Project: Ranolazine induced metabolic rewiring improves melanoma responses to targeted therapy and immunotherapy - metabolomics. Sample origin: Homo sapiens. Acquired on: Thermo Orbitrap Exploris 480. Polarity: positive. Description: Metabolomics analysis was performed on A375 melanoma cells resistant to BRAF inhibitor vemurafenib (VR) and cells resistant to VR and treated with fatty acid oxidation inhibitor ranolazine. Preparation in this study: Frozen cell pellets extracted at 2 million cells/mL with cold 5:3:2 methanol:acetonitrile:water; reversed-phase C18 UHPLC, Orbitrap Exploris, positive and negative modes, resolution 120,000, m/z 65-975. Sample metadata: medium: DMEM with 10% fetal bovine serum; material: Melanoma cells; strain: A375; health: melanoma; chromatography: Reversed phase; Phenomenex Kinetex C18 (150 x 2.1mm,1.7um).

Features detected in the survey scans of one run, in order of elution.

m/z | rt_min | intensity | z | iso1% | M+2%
128.118 | 3.29 | 5.9e5 | - | - | -
126.103 | 3.29 | 4.0e5 | - | - | -
110.071 | 3.29 | 3.8e5 | 1 | 5 | -
111.092 | 3.29 | 3.5e5 | 1 | 8 | -
112.087 | 3.29 | 3.0e5 | - | - | -
167.129 | 3.29 | 2.0e5 | - | - | -
155.129 | 3.29 | 1.6e5 | - | - | -
99.092 | 3.29 | 1.6e5 | - | - | -
131.082 | 3.29 | 1.3e5 | - | - | -
227.409 | 3.29 | 9.6e4 | - | - | -
181.145 | 3.29 | 9.5e4 | - | - | -
110.522 | 3.29 | 7.0e4 | - | - | -
80.051 | 3.29 | 1.4e5 | - | - | -
227.410 | 3.30 | 6.2e4 | - | - | -
647.392 | 3.31 | 5.0e5 | - | - | -
685.436 | 3.31 | 1.9e5 | - | - | -
381.131 | 3.31 | 8.0e4 | - | - | -
649.399 | 3.31 | 5.9e4 | - | - | -
386.275 | 3.31 | 2.5e5 | 1 | 13 | -
248.148 | 3.31 | 2.0e5 | 2 | 25 | -
382.301 | 3.32 | 4.5e5 | 1 | 12 | -
565.931 | 3.32 | 1.0e5 | - | - | -
84.510 | 3.32 | 5.2e4 | - | - | -
406.788 | 3.32 | 5.2e4 | 2 | 59 | -
376.342 | 3.33 | 8.5e4 | 1 | 26 | -
140.082 | 3.33 | 1.1e6 | 1 | 6 | -
114.074 | 3.33 | 1.5e5 | - | - | -
341.305 | 3.34 | 1.1e6 | 1 | 19 | 2
123.079 | 3.34 | 6.4e5 | - | - | -
739.606 | 3.34 | 4.2e5 | 1 | 45 | 11
267.268 | 3.34 | 1.1e5 | - | - | -
100.039 | 3.34 | 1.0e5 | - | - | -
768.590 | 3.34 | 9.0e4 | - | - | -
175.098 | 3.34 | 8.1e4 | - | - | -
121.064 | 3.34 | 7.3e4 | - | - | -
744.584 | 3.34 | 5.5e4 | 2 | 86 | -
565.429 | 3.34 | 1.6e5 | 1 | 37 | -
386.777 | 3.34 | 1.3e5 | - | - | -
268.661 | 3.34 | 6.0e4 | - | - | -
100.063 | 3.35 | 1.2e5 | - | - | -
144.982 | 3.37 | 6.6e5 | - | - | -
686.439 | 3.37 | 1.0e5 | - | - | -
714.214 | 3.37 | 5.7e4 | - | - | -
128.118 | 3.38 | 6.3e5 | - | - | -
82.053 | 3.38 | 1.3e5 | - | - | -
175.098 | 3.41 | 8.4e4 | - | - | -
227.409 | 3.41 | 8.4e4 | - | - | -
140.082 | 3.42 | 1.1e6 | 1 | 7 | -
123.079 | 3.42 | 1.0e6 | - | - | -
97.076 | 3.42 | 5.6e5 | - | - | -
100.039 | 3.42 | 1.3e5 | - | - | -
108.068 | 3.42 | 1.2e5 | - | - | -
693.398 | 3.42 | 6.0e4 | 1 | 50 | -
146.980 | 3.42 | 5.1e5 | - | - | -
110.522 | 3.43 | 4.9e4 | - | - | -
144.982 | 3.44 | 1.0e6 | - | - | -
110.020 | 3.44 | 6.5e5 | - | - | -
647.392 | 3.44 | 6.2e5 | 1 | 41 | 12
112.112 | 3.44 | 3.0e5 | - | - | -
643.440 | 3.44 | 2.2e5 | 1 | 20 | -
663.366 | 3.44 | 9.5e4 | 1 | 54 | -
100.063 | 3.45 | 1.6e5 | - | - | -
111.092 | 3.45 | 4.7e5 | - | - | -
704.452 | 3.46 | 7.5e4 | - | - | -
123.079 | 3.48 | 6.4e5 | - | - | -
128.118 | 3.48 | 6.0e5 | - | - | -
140.068 | 3.50 | 1.4e5 | - | - | -
110.020 | 3.52 | 4.8e5 | - | - | -
129.066 | 3.52 | 1.2e5 | - | - | -
126.103 | 3.52 | 6.5e5 | - | - | -
734.568 | 3.52 | 7.0e4 | - | - | -
163.098 | 3.53 | 5.7e5 | - | - | -
123.079 | 3.54 | 7.0e5 | - | - | -
175.098 | 3.54 | 1.2e5 | - | - | -
100.063 | 3.54 | 1.1e5 | - | - | -
174.090 | 3.54 | 9.2e4 | - | - | -
146.980 | 3.54 | 5.1e5 | - | - | -
97.076 | 3.55 | 5.8e5 | - | - | -
153.113 | 3.55 | 4.2e5 | - | - | -
635.335 | 3.56 | 4.1e5 | 1 | 38 | 6
640.421 | 3.56 | 3.3e5 | 1 | 39 | -
277.128 | 3.56 | 2.7e5 | - | - | -
68.268 | 3.56 | 1.5e5 | - | - | -
68.818 | 3.56 | 1.5e5 | - | - | -
491.337 | 3.56 | 1.2e5 | 1 | 32 | -
294.155 | 3.56 | 6.7e4 | - | - | -
683.463 | 3.56 | 6.3e4 | 1 | 46 | -
654.437 | 3.56 | 5.8e4 | - | - | -
724.490 | 3.56 | 5.2e4 | - | - | -
676.421 | 3.56 | 5.5e5 | 1 | 47 | 13
594.494 | 3.56 | 1.3e5 | 1 | 45 | -
727.453 | 3.56 | 7.1e4 | 1 | 51 | -
681.448 | 3.56 | 5.8e4 | - | - | -
655.432 | 3.56 | 5.2e4 | - | - | -
68.379 | 3.56 | 5.1e4 | - | - | -
175.098 | 3.57 | 9.7e4 | - | - | -
110.522 | 3.57 | 4.9e4 | - | - | -
100.039 | 3.57 | 1.2e5 | - | - | -
87.092 | 3.58 | 1.2e6 | - | - | -
111.092 | 3.58 | 5.5e5 | 1 | 7 | -
82.048 | 3.59 | 1.5e5 | - | - | -
81.046 | 3.60 | 6.8e4 | - | - | -
144.982 | 3.60 | 1.1e6 | - | - | -
181.145 | 3.62 | 1.1e5 | - | - | -
578.439 | 3.62 | 5.1e4 | 1 | 41 | -
257.267 | 3.62 | 5.0e4 | - | - | -
112.112 | 3.62 | 3.6e5 | - | - | -
193.145 | 3.62 | 5.4e4 | - | - | -
180.096 | 3.62 | 5.2e4 | - | - | -
123.079 | 3.64 | 9.8e5 | - | - | -
100.063 | 3.64 | 1.7e5 | - | - | -
121.064 | 3.64 | 1.3e5 | - | - | -
100.059 | 3.64 | 1.1e5 | - | - | -
227.410 | 3.64 | 8.1e4 | - | - | -
163.098 | 3.64 | 9.8e5 | 1 | 8 | -
97.076 | 3.64 | 9.5e5 | 1 | 4 | -
140.082 | 3.64 | 9.5e5 | 1 | 8 | -
126.103 | 3.64 | 7.9e5 | - | - | -
111.092 | 3.64 | 7.8e5 | - | - | -
110.071 | 3.64 | 7.8e5 | 1 | 5 | -
112.087 | 3.64 | 5.9e5 | - | - | -
95.061 | 3.64 | 5.2e5 | - | - | -
122.071 | 3.64 | 4.9e5 | - | - | -
136.087 | 3.64 | 4.3e5 | - | - | -
98.071 | 3.64 | 4.2e5 | - | - | -
138.103 | 3.64 | 3.3e5 | - | - | -
161.082 | 3.64 | 3.0e5 | - | - | -
149.082 | 3.64 | 2.9e5 | - | - | -
99.092 | 3.64 | 2.8e5 | - | - | -
70.065 | 3.64 | 2.8e5 | - | - | -
96.068 | 3.64 | 2.7e5 | - | - | -
140.118 | 3.64 | 1.9e5 | - | - | -
109.076 | 3.64 | 1.8e5 | - | - | -
135.079 | 3.64 | 1.8e5 | - | - | -
114.103 | 3.64 | 1.6e5 | - | - | -
82.053 | 3.64 | 1.6e5 | - | - | -
96.056 | 3.64 | 1.6e5 | - | - | -
167.093 | 3.64 | 1.6e5 | - | - | -
138.066 | 3.64 | 1.5e5 | - | - | -
120.056 | 3.64 | 1.5e5 | - | - | -
125.107 | 3.64 | 1.4e5 | - | - | -
160.074 | 3.64 | 1.4e5 | - | - | -
148.087 | 3.64 | 1.4e5 | - | - | -
101.107 | 3.64 | 1.3e5 | - | - | -
150.103 | 3.64 | 1.2e5 | - | - | -
72.044 | 3.64 | 1.2e5 | - | - | -
108.056 | 3.64 | 1.1e5 | - | - | -
154.134 | 3.64 | 1.1e5 | - | - | -
188.093 | 3.64 | 9.2e4 | - | - | -
137.082 | 3.64 | 9.1e4 | - | - | -
147.067 | 3.64 | 9.1e4 | - | - | -
154.098 | 3.64 | 8.9e4 | - | - | -
165.077 | 3.64 | 8.7e4 | - | - | -
152.082 | 3.64 | 8.3e4 | - | - | -
134.071 | 3.64 | 8.1e4 | - | - | -
142.134 | 3.64 | 7.7e4 | - | - | -
130.134 | 3.64 | 7.3e4 | - | - | -
162.090 | 3.64 | 6.5e4 | - | - | -
117.066 | 3.64 | 6.2e4 | - | - | -
127.123 | 3.64 | 6.0e4 | - | - | -
191.129 | 3.64 | 5.9e4 | - | - | -
135.067 | 3.64 | 5.7e4 | - | - | -
183.160 | 3.64 | 5.1e4 | - | - | -
72.081 | 3.65 | 1.2e5 | - | - | -
146.980 | 3.65 | 5.7e5 | - | - | -
640.195 | 3.65 | 1.3e5 | 1 | 56 | 30
734.566 | 3.65 | 9.7e4 | - | - | -
781.188 | 3.65 | 2.2e5 | 1 | 68 | 44
86.249 | 3.65 | 5.5e4 | - | - | -
123.079 | 3.67 | 8.3e5 | - | - | -
166.097 | 3.67 | 2.3e5 | - | - | -
107.061 | 3.67 | 2.2e5 | - | - | -
129.066 | 3.67 | 1.8e5 | - | - | -
177.113 | 3.67 | 1.6e5 | - | - | -
175.098 | 3.67 | 1.5e5 | - | - | -
190.109 | 3.67 | 9.2e4 | - | - | -
68.049 | 3.67 | 7.7e4 | - | - | -
142.097 | 3.67 | 5.8e4 | - | - | -
541.121 | 3.67 | 5.1e4 | - | - | -
101.035 | 3.67 | 2.1e5 | - | - | -
176.106 | 3.67 | 2.0e5 | - | - | -
202.109 | 3.67 | 1.7e5 | - | - | -
227.408 | 3.67 | 1.1e5 | - | - | -
164.118 | 3.67 | 7.5e4 | - | - | -
79.029 | 3.67 | 7.4e4 | - | - | -
200.093 | 3.69 | 1.1e5 | - | - | -
176.093 | 3.69 | 5.9e4 | - | - | -
179.093 | 3.70 | 3.5e5 | - | - | -
142.134 | 3.71 | 8.5e4 | - | - | -
178.134 | 3.71 | 5.6e4 | - | - | -
100.063 | 3.72 | 1.6e5 | - | - | -
166.134 | 3.72 | 7.9e4 | - | - | -
71.060 | 3.72 | 5.8e4 | - | - | -
204.124 | 3.72 | 5.6e4 | - | - | -
197.103 | 3.72 | 5.6e4 | - | - | -
73.076 | 3.72 | 5.0e4 | - | - | -
68.268 | 3.73 | 4.1e5 | - | - | -
179.129 | 3.73 | 1.3e5 | - | - | -
683.464 | 3.73 | 1.1e5 | 1 | 62 | -
724.491 | 3.73 | 9.5e4 | 1 | 50 | -
188.093 | 3.73 | 7.6e4 | - | - | -
149.095 | 3.73 | 6.3e4 | - | - | -
191.093 | 3.73 | 5.0e4 | - | - | -
146.980 | 3.73 | 8.8e5 | - | - | -
722.474 | 3.73 | 8.1e4 | 1 | 57 | -
640.421 | 3.74 | 1.1e6 | 1 | 48 | -
727.453 | 3.74 | 4.0e5 | 1 | 37 | 9
681.448 | 3.74 | 1.7e5 | 1 | 47 | -
628.421 | 3.74 | 1.0e5 | 1 | 38 | -
658.432 | 3.74 | 5.6e4 | - | - | -
71.158 | 3.74 | 4.9e4 | - | - | -
749.485 | 3.74 | 4.9e4 | - | - | -
654.437 | 3.74 | 1.6e5 | - | - | -
491.337 | 3.74 | 7.9e4 | - | - | -
597.379 | 3.74 | 4.8e5 | 1 | 40 | 9
75.158 | 3.74 | 1.3e5 | - | - | -
110.522 | 3.74 | 7.1e4 | - | - | -
68.491 | 3.74 | 5.3e4 | - | - | -
75.270 | 3.74 | 5.0e4 | - | - | -
68.268 | 3.75 | 8.0e5 | - | - | -
68.379 | 3.75 | 3.2e5 | - | - | -
100.112 | 3.75 | 2.1e5 | - | - | -
687.348 | 3.75 | 1.2e5 | - | - | -
279.159 | 3.75 | 9.7e4 | - | - | -
195.123 | 3.75 | 7.6e4 | - | - | -
82.056 | 3.75 | 6.3e4 | - | - | -
149.023 | 3.75 | 3.1e5 | - | - | -
622.370 | 3.75 | 8.9e4 | - | - | -
88.076 | 3.76 | 2.1e5 | - | - | -
68.930 | 3.76 | 1.1e5 | - | - | -
179.064 | 3.76 | 5.6e4 | - | - | -
482.275 | 3.76 | 5.5e4 | - | - | -
86.060 | 3.76 | 4.9e4 | - | - | -
175.131 | 3.76 | 4.9e4 | - | - | -
188.958 | 3.76 | 4.9e4 | - | - | -
217.105 | 3.76 | 1.7e5 | - | - | -
709.443 | 3.76 | 8.9e4 | - | - | -
203.091 | 3.76 | 6.7e4 | - | - | -
157.050 | 3.76 | 5.8e4 | - | - | -
126.103 | 3.77 | 1.1e6 | - | - | -
123.079 | 3.77 | 7.3e5 | - | - | -
111.092 | 3.77 | 7.1e5 | - | - | -
112.087 | 3.77 | 6.1e5 | - | - | -
153.113 | 3.77 | 5.9e5 | - | - | -
131.082 | 3.77 | 3.9e5 | - | - | -
122.071 | 3.77 | 3.5e5 | - | - | -
151.098 | 3.77 | 3.1e5 | - | - | -
74.060 | 3.77 | 3.0e5 | - | - | -
155.129 | 3.77 | 2.7e5 | - | - | -
167.129 | 3.77 | 2.7e5 | - | - | -
125.071 | 3.77 | 2.5e5 | - | - | -
665.416 | 3.77 | 2.4e5 | 1 | 40 | -
141.102 | 3.77 | 2.2e5 | - | - | -
127.087 | 3.77 | 1.9e5 | - | - | -
115.087 | 3.77 | 1.8e5 | - | - | -
169.145 | 3.77 | 1.8e5 | - | - | -
107.967 | 3.77 | 1.7e5 | - | - | -
152.118 | 3.77 | 1.5e5 | - | - | -
192.124 | 3.77 | 1.2e5 | - | - | -
194.140 | 3.77 | 1.2e5 | - | - | -
87.055 | 3.77 | 1.1e5 | - | - | -
383.204 | 3.77 | 8.9e4 | - | - | -
229.141 | 3.77 | 6.9e4 | - | - | -
69.045 | 3.77 | 8.5e5 | - | - | -
74.096 | 3.77 | 8.3e5 | - | - | -
299.110 | 3.77 | 7.2e5 | 1 | 17 | -
621.367 | 3.77 | 5.4e5 | - | - | -
88.112 | 3.77 | 5.2e5 | - | - | -
642.437 | 3.77 | 5.0e5 | 1 | 32 | -
165.113 | 3.77 | 4.0e5 | - | - | -
115.123 | 3.77 | 3.8e5 | - | - | -
655.431 | 3.77 | 3.6e5 | 1 | 37 | -
752.559 | 3.77 | 3.6e5 | 1 | 49 | -
68.818 | 3.77 | 3.3e5 | - | - | -
129.066 | 3.77 | 2.7e5 | - | - | -
243.942 | 3.77 | 2.6e5 | - | - | -
131.118 | 3.77 | 1.9e5 | - | - | -
750.543 | 3.77 | 1.8e5 | 1 | 74 | -
702.544 | 3.77 | 1.7e5 | - | - | -
103.087 | 3.77 | 1.6e5 | - | - | -
802.537 | 3.77 | 1.6e5 | - | - | -
115.050 | 3.77 | 1.5e5 | - | - | -
116.082 | 3.77 | 1.2e5 | - | - | -
610.184 | 3.77 | 1.1e5 | - | - | -
76.039 | 3.77 | 1.1e5 | - | - | -
790.558 | 3.77 | 1.1e5 | - | - | -
229.137 | 3.77 | 1.1e5 | - | - | -
774.542 | 3.77 | 9.2e4 | - | - | -
129.102 | 3.77 | 7.4e4 | - | - | -
481.254 | 3.77 | 7.3e4 | - | - | -
170.118 | 3.77 | 6.9e4 | - | - | -
427.221 | 3.77 | 6.6e4 | - | - | -
132.102 | 3.77 | 6.3e4 | - | - | -
245.100 | 3.77 | 6.2e4 | - | - | -
176.143 | 3.77 | 5.7e4 | - | - | -
803.543 | 3.78 | 8.4e5 | - | - | -
216.923 | 3.78 | 8.3e5 | - | - | -
393.298 | 3.78 | 7.6e5 | 1 | 21 | -
792.553 | 3.78 | 3.5e5 | - | - | -
778.537 | 3.78 | 3.3e5 | - | - | -
420.885 | 3.78 | 2.9e5 | - | - | -
352.898 | 3.78 | 2.8e5 | - | - | -
218.920 | 3.78 | 2.8e5 | - | - | -
790.537 | 3.78 | 2.6e5 | 1 | 52 | -
454.293 | 3.78 | 2.2e5 | - | - | -
778.575 | 3.78 | 2.2e5 | 1 | 52 | -
488.872 | 3.78 | 2.2e5 | - | - | -
158.096 | 3.78 | 2.0e5 | - | - | -
818.569 | 3.78 | 1.8e5 | 1 | 81 | -
194.115 | 3.78 | 1.8e5 | - | - | -
755.038 | 3.78 | 1.8e5 | - | - | -
764.559 | 3.78 | 1.6e5 | - | - | -
116.143 | 3.78 | 1.6e5 | - | - | -
874.554 | 3.78 | 1.5e5 | - | - | -
836.539 | 3.78 | 1.5e5 | - | - | -
851.558 | 3.78 | 1.3e5 | - | - | -
724.527 | 3.78 | 1.3e5 | - | - | -
793.053 | 3.78 | 1.3e5 | - | - | -
797.589 | 3.78 | 1.3e5 | - | - | -
795.069 | 3.78 | 1.2e5 | - | - | -
806.062 | 3.78 | 1.2e5 | - | - | -
796.505 | 3.78 | 1.1e5 | - | - | -
816.552 | 3.78 | 1.0e5 | - | - | -
855.570 | 3.78 | 9.5e4 | - | - | -
800.559 | 3.78 | 9.1e4 | - | - | -
740.553 | 3.78 | 8.8e4 | - | - | -
822.601 | 3.78 | 8.4e4 | - | - | -
638.337 | 3.78 | 8.0e4 | - | - | -
780.046 | 3.78 | 7.2e4 | - | - | -
810.602 | 3.78 | 1.2e6 | 1 | 53 | 16
772.586 | 3.78 | 1.1e6 | 1 | 53 | -
430.914 | 3.78 | 1.1e6 | - | - | -
158.964 | 3.78 | 1.1e6 | - | - | -
744.554 | 3.78 | 1.0e6 | 1 | 47 | -
832.585 | 3.78 | 9.1e5 | 1 | 52 | -
804.550 | 3.78 | 8.8e5 | 1 | 46 | -
725.557 | 3.78 | 8.6e5 | 1 | 40 | -
294.939 | 3.78 | 7.7e5 | - | - | -
830.568 | 3.78 | 7.6e5 | 1 | 55 | -
728.521 | 3.78 | 7.5e5 | 1 | 46 | -
794.569 | 3.78 | 7.2e5 | 1 | 63 | 29
498.901 | 3.78 | 6.9e5 | - | - | -
834.602 | 3.78 | 6.5e5 | 1 | 49 | -
718.539 | 3.78 | 6.4e5 | 1 | 44 | -
752.521 | 3.78 | 4.5e5 | 1 | 45 | -
822.522 | 3.78 | 4.4e5 | 1 | 36 | -
766.537 | 3.78 | 4.4e5 | 1 | 64 | -
720.555 | 3.78 | 4.1e5 | 1 | 49 | -
81.395 | 3.78 | 3.9e5 | - | - | -
84.081 | 3.78 | 3.9e5 | - | - | -
766.575 | 3.78 | 3.8e5 | 1 | 51 | -
848.539 | 3.78 | 3.7e5 | 1 | 54 | -
84.286 | 3.78 | 3.5e5 | - | - | -
768.589 | 3.78 | 3.3e5 | 1 | 46 | -
828.552 | 3.78 | 3.3e5 | 1 | 67 | -
678.507 | 3.78 | 3.2e5 | - | - | -
836.617 | 3.78 | 3.2e5 | - | - | -
794.606 | 3.78 | 3.0e5 | 1 | 46 | -
742.537 | 3.78 | 2.6e5 | 1 | 61 | -
770.510 | 3.78 | 2.4e5 | - | - | -
726.505 | 3.78 | 2.4e5 | 1 | 64 | -
84.510 | 3.78 | 2.3e5 | - | - | -
781.053 | 3.78 | 2.3e5 | - | - | -
716.559 | 3.78 | 2.2e5 | - | - | -
731.607 | 3.78 | 1.9e5 | 1 | 49 | -
768.045 | 3.78 | 1.7e5 | - | - | -
158.118 | 3.78 | 1.7e5 | - | - | -
405.239 | 3.78 | 1.6e5 | - | - | -
289.177 | 3.78 | 1.6e5 | - | - | -
770.062 | 3.78 | 1.6e5 | - | - | -
796.077 | 3.78 | 1.6e5 | 2 | 130 | -
81.507 | 3.78 | 1.6e5 | - | - | -
776.560 | 3.78 | 1.6e5 | 1 | 45 | -
814.573 | 3.78 | 1.4e5 | - | - | -
820.584 | 3.78 | 1.4e5 | - | - | -
783.068 | 3.78 | 1.4e5 | - | - | -
857.587 | 3.78 | 1.3e5 | - | - | -
738.543 | 3.78 | 1.3e5 | - | - | -
692.559 | 3.78 | 1.3e5 | - | - | -
794.061 | 3.78 | 1.3e5 | - | - | -
121.065 | 3.78 | 1.3e5 | - | - | -
729.591 | 3.78 | 1.3e5 | 1 | 48 | -
807.068 | 3.78 | 1.2e5 | 1 | 64 | -
86.729 | 3.78 | 1.2e5 | - | - | -
818.606 | 3.78 | 1.2e5 | - | - | -
788.561 | 3.78 | 1.1e5 | - | - | -
762.045 | 3.78 | 1.1e5 | - | - | -
817.557 | 3.78 | 1.0e5 | - | - | -
730.539 | 3.79 | 1.2e6 | 1 | 45 | -
704.523 | 3.79 | 7.6e5 | 1 | 36 | -
123.964 | 3.79 | 5.8e5 | - | - | -
792.590 | 3.79 | 3.3e5 | 1 | 44 | -
188.024 | 3.79 | 2.8e5 | - | - | -
701.559 | 3.79 | 2.8e5 | 1 | 57 | -
194.118 | 3.79 | 2.6e5 | - | - | -
796.527 | 3.79 | 2.3e5 | - | - | -
718.575 | 3.79 | 2.3e5 | - | - | -
100.076 | 3.79 | 2.2e5 | - | - | -
331.284 | 3.79 | 2.1e5 | - | - | -
213.142 | 3.79 | 2.1e5 | - | - | -
